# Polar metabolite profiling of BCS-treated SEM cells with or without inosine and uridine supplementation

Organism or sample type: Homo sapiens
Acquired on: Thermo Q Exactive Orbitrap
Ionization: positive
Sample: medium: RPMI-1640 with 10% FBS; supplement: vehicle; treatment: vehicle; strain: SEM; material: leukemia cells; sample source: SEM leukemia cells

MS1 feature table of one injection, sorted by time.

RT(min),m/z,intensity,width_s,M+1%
3.85,175.106,8.8e4,10,-
3.85,284.331,8.0e4,10,-
3.85,166.029,7.8e4,7,-
3.87,158.117,4.3e5,22,-
3.87,844.434,3.0e5,84,-
3.87,114.072,1.3e5,14,-
3.87,175.116,1.2e5,25,-
3.87,156.102,1.0e5,8,-
3.87,381.169,9.6e4,17,-
3.87,163.112,8.3e4,26,-
3.89,124.087,9.9e5,25,-
3.89,562.057,2.4e5,21,-
3.89,594.029,2.1e5,20,-
3.89,199.116,1.5e5,28,-
3.89,152.107,1.4e5,20,-
3.89,830.905,1.1e5,23,-
3.89,368.264,1.0e5,29,-
3.89,186.095,1.0e5,10,-
3.89,98.077,9.0e4,13,-
3.89,752.515,8.9e4,6,-
3.91,111.081,4.4e5,28,-
3.91,414.223,3.9e5,38,-
3.91,103.054,2.6e5,23,-
3.91,176.107,2.3e5,16,-
3.91,176.105,2.3e5,23,-
3.91,763.992,1.1e5,8,-
3.91,152.047,8.7e4,15,-
3.92,158.090,2.7e5,25,-
3.92,71.939,2.5e5,5,-
3.92,694.419,2.3e5,13,-
3.92,84.508,1.9e5,17,-
3.92,166.079,1.5e5,13,-
3.92,705.581,1.4e5,11,-
3.92,254.107,1.4e5,15,-
3.92,90.546,1.2e5,17,-
3.92,186.222,1.2e5,31,-
3.92,350.326,1.2e5,32,-
3.92,240.152,1.2e5,9,-
3.92,127.098,9.3e4,7,-
3.92,370.331,9.2e4,6,-
3.92,322.294,8.8e4,20,-
3.92,74.060,8.2e4,10,-
3.94,414.050,2.7e5,23,-
3.94,129.109,1.4e5,16,-
3.94,716.935,1.4e5,14,-
3.94,174.107,1.3e5,25,-
3.94,77.038,9.2e4,16,-
3.94,380.337,8.5e4,11,-
3.94,166.097,8.2e4,11,-
3.96,417.996,5.2e5,67,16
3.96,270.060,3.9e5,30,-
3.96,130.050,3.7e5,18,-
3.96,176.121,2.0e5,7,-
3.96,414.092,1.6e5,33,-
3.96,328.110,1.2e5,13,-
3.96,446.227,1.1e5,7,-
3.96,577.413,1.1e5,15,-
3.96,176.175,1.1e5,23,-
3.96,97.076,1.1e5,10,-
3.96,194.117,1.0e5,5,-
3.96,200.184,1.0e5,41,-
3.96,407.001,9.2e4,8,-
3.96,178.086,8.4e4,11,-
3.96,258.170,7.9e4,10,-
3.98,89.995,3.3e5,36,-
3.98,572.084,2.7e5,22,-
3.98,140.079,2.6e5,22,-
3.98,131.049,2.6e5,24,-
3.98,175.148,1.3e5,29,-
3.98,780.457,9.0e4,14,-
3.98,173.110,9.0e4,9,-
3.98,175.106,8.2e4,6,-
3.98,443.273,7.9e4,8,-
3.98,506.256,7.4e4,8,-
3.98,147.092,6.4e4,7,-
4.00,414.228,5.6e5,16,20
4.00,413.789,3.0e5,9,-
4.00,91.054,2.3e5,24,-
4.00,520.333,1.7e5,18,-
4.00,319.020,1.4e5,10,-
4.00,112.039,1.3e5,34,-
4.00,207.113,1.3e5,18,-
4.00,336.023,1.3e5,7,-
4.00,562.343,9.0e4,10,-
4.00,168.093,8.9e4,17,-
4.00,271.044,8.3e4,6,-
4.00,563.061,8.2e4,13,-
4.00,121.040,6.7e4,8,-
4.02,217.140,1.6e5,25,-
4.02,84.508,1.4e5,11,-
4.02,216.086,1.4e5,24,-
4.02,738.948,9.0e4,8,-
4.02,277.199,8.8e4,16,-
4.02,748.576,7.3e4,5,-
4.02,260.076,7.3e4,9,-
4.04,175.144,4.6e5,23,-
4.04,413.944,1.7e5,16,-
4.04,564.359,1.2e5,18,-
4.04,310.310,1.1e5,13,-
4.04,123.100,1.1e5,23,-
